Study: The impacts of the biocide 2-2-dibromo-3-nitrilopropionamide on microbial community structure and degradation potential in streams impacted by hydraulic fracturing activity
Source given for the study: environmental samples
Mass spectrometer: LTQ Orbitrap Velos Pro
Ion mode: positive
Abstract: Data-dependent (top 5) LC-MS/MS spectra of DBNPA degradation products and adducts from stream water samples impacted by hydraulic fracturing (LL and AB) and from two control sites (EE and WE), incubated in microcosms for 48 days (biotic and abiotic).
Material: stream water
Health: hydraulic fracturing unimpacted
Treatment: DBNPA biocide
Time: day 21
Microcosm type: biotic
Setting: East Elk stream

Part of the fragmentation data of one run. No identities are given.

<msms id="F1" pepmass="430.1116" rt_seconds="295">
<x>138.1041 175.0457 210.9485 245.9104 308.0184 320.9180 331.7964 342.0168 347.8500 353.4363 368.0754 369.8298 382.3342 384.7659 385.1027 385.7733 402.7764 403.7800</x>
<abundance>5 5 5 5 5 24 52 13 19 5 11 4 7 60 100 7 21 5</abundance>
</msms>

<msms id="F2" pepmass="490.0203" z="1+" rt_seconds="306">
<x>126.0049 141.0929 181.1406 194.8638 227.8741 245.8562 265.2722 272.9514 275.0228 288.8478 306.3808 328.2794 333.7468 342.1957 373.9907 397.9541 444.0918 444.8556 445.0504 445.0960 473.0979</x>
<abundance>8 6 6 6 7 6 8 7 6 6 6 6 7 6 6 6 9 15 8 100 61</abundance>
</msms>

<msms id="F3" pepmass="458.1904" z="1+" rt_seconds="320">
<x>127.1212 138.8956 142.8626 144.0362 153.8146 161.9855 176.8338 226.9204 268.1870 333.1386 359.9458 413.1346 414.1382</x>
<abundance>4 4 4 5 4 4 3 4 4 5 4 12 100</abundance>
</msms>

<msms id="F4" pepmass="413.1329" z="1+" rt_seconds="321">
<x>368.0770 369.0804 378.1169 396.0669 396.1275</x>
<abundance>12 100 4 3 38</abundance>
</msms>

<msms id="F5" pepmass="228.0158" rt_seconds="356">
<x>63.9645 72.0051 76.0049 104.9868 119.9954 192.7802 192.7838 209.1646 210.1489 210.1685 218.8091 221.8208</x>
<abundance>4 4 3 4 4 3 3 12 14 100 3 4</abundance>
</msms>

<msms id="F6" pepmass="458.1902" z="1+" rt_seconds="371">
<x>133.0237 163.9581 195.9393 273.0023 281.8965 373.0401 413.1342 439.8814 440.1227 440.8087 440.8820</x>
<abundance>6 6 5 5 7 5 100 7 12 10 10</abundance>
</msms>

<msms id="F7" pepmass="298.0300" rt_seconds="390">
<x>114.8438 140.0709 142.0284 170.8725 177.1522 178.0772 178.1542 179.2132 217.9811 218.9893 227.7671 242.0422 248.1565 251.1996 253.1286 253.1653 258.3097 269.8586 279.8966</x>
<abundance>4 8 5 5 5 6 5 5 11 100 4 5 5 5 8 15 5 19 34</abundance>
</msms>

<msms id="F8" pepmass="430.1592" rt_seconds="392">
<x>114.8541 124.0067 277.9707 318.9214 319.9258 320.9194 321.9536 342.0181 352.7405 359.0860 368.0776 385.1036 413.0771</x>
<abundance>4 4 4 18 5 43 4 7 4 5 13 100 8</abundance>
</msms>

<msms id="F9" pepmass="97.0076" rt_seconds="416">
<x>60.9864 78.9970 97.0076</x>
<abundance>3 100 11</abundance>
</msms>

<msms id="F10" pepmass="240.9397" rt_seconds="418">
<x>120.0236 138.0342 212.9274 214.0405 222.9293 223.8670 240.9399</x>
<abundance>38 4 5 4 100 2 84</abundance>
</msms>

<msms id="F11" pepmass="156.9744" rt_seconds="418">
<x>115.9641 120.0237 130.0079 138.0342 138.9638 151.9911 156.9744</x>
<abundance>6 50 2 6 100 2 87</abundance>
</msms>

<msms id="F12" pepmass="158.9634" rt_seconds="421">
<x>106.9919 116.9763 118.0080 120.0236 132.0237 136.0186 138.0342 140.9528 150.0342 158.9634</x>
<abundance>3 2 6 66 8 3 7 100 3 90</abundance>
</msms>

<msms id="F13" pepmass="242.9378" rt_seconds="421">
<x>120.0236 138.0342 172.0298 224.9271 242.9377</x>
<abundance>34 4 2 100 87</abundance>
</msms>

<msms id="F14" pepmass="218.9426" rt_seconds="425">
<x>120.0237 138.0343 177.8798 200.9196 200.9320 208.9013 213.8927 218.9426</x>
<abundance>100 8 4 54 50 4 2 80</abundance>
</msms>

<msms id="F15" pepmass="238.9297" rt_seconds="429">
<x>120.0237 138.0342 167.9640 185.9743 194.9216 197.9012 197.9261 210.9295 211.9899 215.9118 220.8782 220.9192 220.9487 220.9896 221.8693 238.9296</x>
<abundance>72 4 2 3 2 30 6 5 6 16 3 100 2 5 14 93</abundance>
</msms>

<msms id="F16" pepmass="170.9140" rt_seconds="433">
<x>120.0237 138.0343 142.9107 152.8634 152.9035 170.9142</x>
<abundance>100 3 4 9 12 74</abundance>
</msms>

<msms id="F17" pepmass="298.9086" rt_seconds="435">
<x>120.0237 218.9891 236.9143 280.8976 298.9086</x>
<abundance>18 2 1 57 100</abundance>
</msms>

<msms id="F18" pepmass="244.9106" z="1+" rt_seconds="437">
<x>85.0760 120.0237 163.9944 165.9922 224.9853 226.9229 227.8842</x>
<abundance>18 6 93 100 3 4 8</abundance>
</msms>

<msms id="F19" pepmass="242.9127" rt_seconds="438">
<x>85.0760 120.0236 163.9943 224.9272 224.9932 225.8862 225.9774</x>
<abundance>10 5 100 19 3 4 4</abundance>
</msms>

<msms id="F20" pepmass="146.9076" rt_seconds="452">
<x>104.9933 119.9752 120.0237 129.0127 138.0343</x>
<abundance>2 2 100 11 4</abundance>
</msms>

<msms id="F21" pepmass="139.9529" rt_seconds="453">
<x>73.0395 74.0237 95.9733 98.9613 98.9978 101.0345 108.0031 109.0033 111.0917 116.9719 119.9754 120.0237 126.9676 129.9469 138.0342</x>
<abundance>2 2 3 31 4 2 13 4 2 7 2 100 14 3 4</abundance>
</msms>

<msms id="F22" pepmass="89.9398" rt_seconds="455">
<x>52.0472 53.9498 55.0424 56.9401 59.9340 60.9856 65.0301 77.9986 78.9989 79.9666 82.9962 83.9967 87.0040 88.0042</x>
<abundance>4 5 5 5 4 6 5 32 100 5 12 53 21 63</abundance>
</msms>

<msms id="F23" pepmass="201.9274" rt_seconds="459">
<x>94.0651 108.0444 109.0477 120.0236 129.9825 156.9478 158.9632 174.0335 184.0758 191.9246 192.9222 201.9275</x>
<abundance>1 33 1 13 2 1 1 3 3 2 25 100</abundance>
</msms>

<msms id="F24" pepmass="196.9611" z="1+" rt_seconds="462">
<x>120.0237 138.0343 140.9529 152.0707 156.9748 158.9633 168.9194 169.9062 170.9139 172.9142 173.9223 177.9198 178.9234 180.0404 180.9098 182.9689 191.9743</x>
<abundance>100 3 4 2 2 5 12 3 4 3 3 7 3 21 2 3 4</abundance>
</msms>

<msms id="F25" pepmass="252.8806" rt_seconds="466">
<x>120.0236 172.9643 180.9905 207.8692 208.8770 208.9325 211.9166 224.9273 225.9409 226.9430 229.8923 232.8704 233.8708 234.8701 234.9164 235.9247 236.9850 238.8973 242.9003 242.9378 250.8804 252.8807</x>
<abundance>37 1 1 6 4 34 2 18 5 3 2 1 1 42 3 4 2 4 3 7 3 100</abundance>
</msms>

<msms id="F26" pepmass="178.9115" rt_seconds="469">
<x>120.0237 147.9586 160.8994 169.9060 178.9115</x>
<abundance>13 1 1 5 100</abundance>
</msms>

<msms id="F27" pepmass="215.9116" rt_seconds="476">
<x>120.0236 138.0338 144.0346 145.0190 162.0454 171.9305 172.0298 172.9140 173.9261 184.9146 186.9300 187.0866 190.0404 196.9293 196.9612 197.8548 197.9010 197.9263 197.9341 198.9561 215.9115</x>
<abundance>100 3 3 3 4 13 75 2 3 3 5 4 11 5 2 8 22 5 4 5 13</abundance>
</msms>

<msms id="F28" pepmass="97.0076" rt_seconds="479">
<x>60.9865 78.9970 97.0076</x>
<abundance>3 100 13</abundance>
</msms>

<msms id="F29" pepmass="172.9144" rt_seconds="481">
<x>83.0491 101.0291 106.0078 111.0441 115.9641 119.9753 120.0236 129.0240 131.9505 131.9589 138.0339 145.0189 147.0344 149.9697 149.9976 154.8607 154.9038 154.9685 155.0703 159.9649 163.0294 172.9145</x>
<abundance>3 3 3 16 4 3 100 35 8 6 3 12 3 4 3 15 5 6 63 3 5 82</abundance>
</msms>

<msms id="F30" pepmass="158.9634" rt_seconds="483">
<x>96.9609 106.9919 114.9714 116.9762 120.0236 124.9671 128.9509 140.9528 158.9633</x>
<abundance>13 3 4 2 7 2 2 100 91</abundance>
</msms>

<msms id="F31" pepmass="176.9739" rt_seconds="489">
<x>95.0856 107.0856 119.9752 120.0236 121.1012 131.0031 132.9946 133.0077 135.1168 144.9417 148.0401 149.0137 149.0234 149.0388 149.0963 153.9469 158.8567 158.9509 158.9745 158.9981 159.0805 162.9521</x>
<abundance>2 3 2 100 8 3 3 6 3 5 2 14 8 5 2 18 3 35 5 2 6 7</abundance>
</msms>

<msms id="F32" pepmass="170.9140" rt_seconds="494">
<x>61.9643 72.0412 86.0083 120.0236 138.0345 151.8956 152.8634 152.9035 153.9151 154.0500 170.9141</x>
<abundance>1 1 1 24 1 1 3 15 1 2 100</abundance>
</msms>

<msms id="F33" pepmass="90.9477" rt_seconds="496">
<x>78.8794 78.9989 79.9965 83.9967 88.0041</x>
<abundance>9 100 23 42 95</abundance>
</msms>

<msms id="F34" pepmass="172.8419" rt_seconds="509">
<x>83.0491 101.0290 106.0078 111.0440 120.0236 120.9650 129.0240 131.9503 131.9593 131.9872 138.0340 145.0190 145.0277 149.9697 149.9984 154.0616 154.8608 154.9039 154.9686 155.0703 156.0405 159.9654</x>
<abundance>4 3 3 29 77 2 26 11 4 4 3 6 3 3 3 3 15 6 9 100 2 3</abundance>
</msms>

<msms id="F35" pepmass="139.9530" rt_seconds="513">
<x>58.0288 73.0395 95.9733 98.9613 98.9978 99.0553 101.0347 108.0030 116.9720 119.9753 120.0237 120.9649 121.9715 122.0713 122.0963 122.9262 126.9675</x>
<abundance>3 2 6 64 5 3 3 6 20 4 100 2 5 4 5 5 29</abundance>
</msms>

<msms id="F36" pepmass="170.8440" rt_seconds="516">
<x>64.0095 71.0710 95.9959 100.9228 103.0459 119.9748 120.0237 130.8751 130.9529 151.8959 152.8632 152.9036 154.0502</x>
<abundance>2 3 2 3 2 2 100 2 2 9 7 54 10</abundance>
</msms>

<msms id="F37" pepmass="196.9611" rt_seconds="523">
<x>98.9843 109.1011 119.9751 120.0236 140.9528 152.0705 154.0611 158.9633 168.9193 169.9051 170.0224 170.9143 172.9145 173.9220 177.9199 178.9235 180.0403 180.9100 181.0412 182.9098 183.9180 188.0323</x>
<abundance>6 2 5 100 3 6 3 4 16 3 11 6 7 5 16 4 42 6 2 5 2 2</abundance>
</msms>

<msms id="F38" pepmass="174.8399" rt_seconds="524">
<x>80.9715 119.0856 119.9754 120.0236 120.9646 130.9666 131.0197 132.9883 133.1017 142.1604 146.0711 147.1172 151.9649 152.9492 156.0735 156.8622 156.8989 156.9628 156.9691 157.0243 157.1016 161.9544</x>
<abundance>2 3 4 100 3 3 10 4 2 2 4 3 2 5 6 6 3 9 4 5 5 5</abundance>
</msms>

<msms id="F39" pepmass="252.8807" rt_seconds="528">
<x>120.0236 196.0964 207.8690 208.8772 208.9325 211.9172 224.9271 225.9412 229.8920 229.9269 232.8700 233.8717 234.8701 234.9188 235.9247 238.8972 242.9001 242.9370 243.9026 250.8805 252.8807</x>
<abundance>14 1 2 2 5 2 2 2 2 1 1 1 39 1 2 5 2 1 2 3 100</abundance>
</msms>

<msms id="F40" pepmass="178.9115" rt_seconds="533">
<x>120.0236 138.9533 139.9516 146.9584 147.9585 148.9573 161.0960 169.9059 178.9115</x>
<abundance>7 2 1 1 5 1 1 5 100</abundance>
</msms>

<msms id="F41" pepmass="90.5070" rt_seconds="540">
<x>71.0670 72.9622 73.8930 78.9989 79.9525 83.9967 84.9813 85.9460 87.0044 88.0042</x>
<abundance>7 7 6 100 6 38 7 7 10 92</abundance>
</msms>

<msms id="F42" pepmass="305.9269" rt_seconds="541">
<x>120.0236 261.8878 264.8286 282.8395 285.3335 285.8338 286.8830 287.8264 294.3388 294.8391 303.3441 303.8444</x>
<abundance>33 4 5 4 49 4 22 5 100 4 39 2</abundance>
</msms>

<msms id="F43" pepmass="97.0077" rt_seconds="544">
<x>60.9865 78.9970 97.0076</x>
<abundance>2 100 13</abundance>
</msms>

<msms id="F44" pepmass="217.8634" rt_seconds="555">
<x>120.0236 136.9472 138.9451 155.0703 173.0809 199.0965 199.8528 208.8915</x>
<abundance>15 7 7 30 8 12 100 2</abundance>
</msms>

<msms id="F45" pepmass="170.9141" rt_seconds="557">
<x>60.0780 76.9034 84.9950 119.9751 119.9959 120.0236 125.9645 140.9498 151.8951 152.8633 152.9034 154.0500 170.9141</x>
<abundance>1 1 1 1 1 17 1 1 1 3 16 3 100</abundance>
</msms>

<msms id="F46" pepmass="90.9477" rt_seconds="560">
<x>53.9365 56.9806 66.0576 72.9369 78.9989 79.9967 83.9966 84.8891 88.0042</x>
<abundance>4 5 5 5 100 8 30 5 69</abundance>
</msms>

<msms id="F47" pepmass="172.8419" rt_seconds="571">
<x>80.9719 83.0495 87.0915 101.0599 111.0441 119.9752 120.0236 120.9640 129.0241 131.9505 131.9595 138.0337 145.0191 145.1010 149.9694 149.9978 154.0915 154.8607 154.9041 154.9686 155.0703 155.1170</x>
<abundance>3 3 4 2 28 2 70 3 15 6 4 2 4 2 4 3 2 16 4 5 100 3</abundance>
</msms>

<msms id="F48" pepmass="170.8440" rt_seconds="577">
<x>58.0308 63.0237 72.9986 75.9442 96.9271 111.0331 119.8912 119.9752 120.0236 129.0368 151.8959 152.8632 152.9035 154.0498 163.8169</x>
<abundance>5 5 6 5 5 5 5 6 95 5 8 23 100 13 5</abundance>
</msms>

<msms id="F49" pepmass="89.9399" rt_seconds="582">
<x>56.0839 60.9910 63.0926 70.9739 72.8888 77.9987 78.9989 82.9965 83.9967 84.8844 87.0040 88.0042</x>
<abundance>5 5 5 5 4 16 100 14 30 4 14 54</abundance>
</msms>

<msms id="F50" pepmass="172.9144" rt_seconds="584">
<x>83.0491 101.0597 106.0079 111.0441 119.9753 120.0237 126.9717 129.0240 131.0850 131.9505 142.9662 145.0188 149.9614 149.9979 154.8610 154.9031 154.9685 155.0703 172.9144</x>
<abundance>5 3 2 24 2 49 2 11 2 11 2 4 4 2 12 5 5 100 92</abundance>
</msms>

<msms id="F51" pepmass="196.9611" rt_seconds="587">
<x>98.9842 120.0236 120.9646 136.0509 140.9526 152.0709 153.0737 154.0612 168.9193 169.9062 170.0027 170.0224 170.9141 172.9141 173.9221 177.9201 178.9233 180.0403 180.9100 180.9281 181.0414 182.9101</x>
<abundance>15 100 4 5 5 10 4 5 20 5 4 9 7 8 7 15 8 64 8 5 5 4</abundance>
</msms>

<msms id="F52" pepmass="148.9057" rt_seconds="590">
<x>80.9708 90.9855 93.0699 107.0856 119.9752 120.0236 121.0072 121.0285 121.1012 131.0087 131.0493 132.9940 133.0135 143.0499</x>
<abundance>3 2 4 3 4 100 2 11 7 4 11 3 10 2</abundance>
</msms>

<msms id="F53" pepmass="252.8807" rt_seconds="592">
<x>119.9751 120.0236 196.0975 207.8692 208.8767 208.9323 211.9168 220.8867 224.9268 225.9417 229.8919 229.9277 232.8692 234.8700 234.9179 235.9246 238.8968 241.8970 242.9002 243.9021 250.8803 252.8807</x>
<abundance>1 16 1 2 2 3 2 1 2 2 3 1 1 39 2 3 6 1 2 2 4 100</abundance>
</msms>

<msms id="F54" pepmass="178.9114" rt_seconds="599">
<x>119.0855 120.0236 138.9531 139.9521 147.9585 148.9571 161.0961 169.9059 178.9115</x>
<abundance>1 5 1 1 3 1 1 5 100</abundance>
</msms>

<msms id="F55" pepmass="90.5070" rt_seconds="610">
<x>64.0382 72.9787 77.9986 78.9989 80.9717 82.0372 83.9967 87.0040 88.0042 88.1148</x>
<abundance>5 6 18 100 6 5 35 11 81 5</abundance>
</msms>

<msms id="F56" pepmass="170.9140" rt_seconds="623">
<x>68.0594 88.9605 89.9768 98.9830 118.1030 120.0236 120.9651 129.9580 151.8961 152.8633 152.9035 153.0539 154.0499 170.9141</x>
<abundance>1 1 1 1 1 12 1 1 1 3 16 1 3 100</abundance>
</msms>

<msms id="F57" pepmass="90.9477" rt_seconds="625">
<x>72.9369 78.9989 79.9964 83.9967 84.0387 84.0616 88.0042</x>
<abundance>5 100 7 38 5 4 74</abundance>
</msms>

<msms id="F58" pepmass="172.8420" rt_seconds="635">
<x>80.9716 83.0491 101.0598 111.0441 115.9643 119.9673 119.9751 120.0237 129.0239 131.0854 131.9505 131.9593 145.0193 145.1013 149.9695 154.8612 154.9037 154.9681 155.0703 159.9647</x>
<abundance>3 4 2 30 3 2 3 35 7 4 8 3 3 5 3 18 4 3 100 3</abundance>
</msms>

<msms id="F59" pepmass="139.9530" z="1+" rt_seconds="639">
<x>58.0288 73.0397 74.0238 95.9733 97.0243 98.9613 98.9978 101.0345 116.9719 119.9754 120.0237 120.9647 121.9186 122.0711 122.9264 123.0552 126.9675</x>
<abundance>5 5 4 11 3 100 4 6 22 4 72 4 10 5 7 6 47</abundance>
</msms>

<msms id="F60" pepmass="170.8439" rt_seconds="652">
<x>50.9067 50.9356 60.9164 67.9323 75.9287 94.1162 99.9328 109.0583 119.9751 120.0236 122.9243 135.0219 151.8958 152.8634 152.9035 154.0499</x>
<abundance>4 3 4 4 4 4 4 4 8 81 4 5 14 30 100 17</abundance>
</msms>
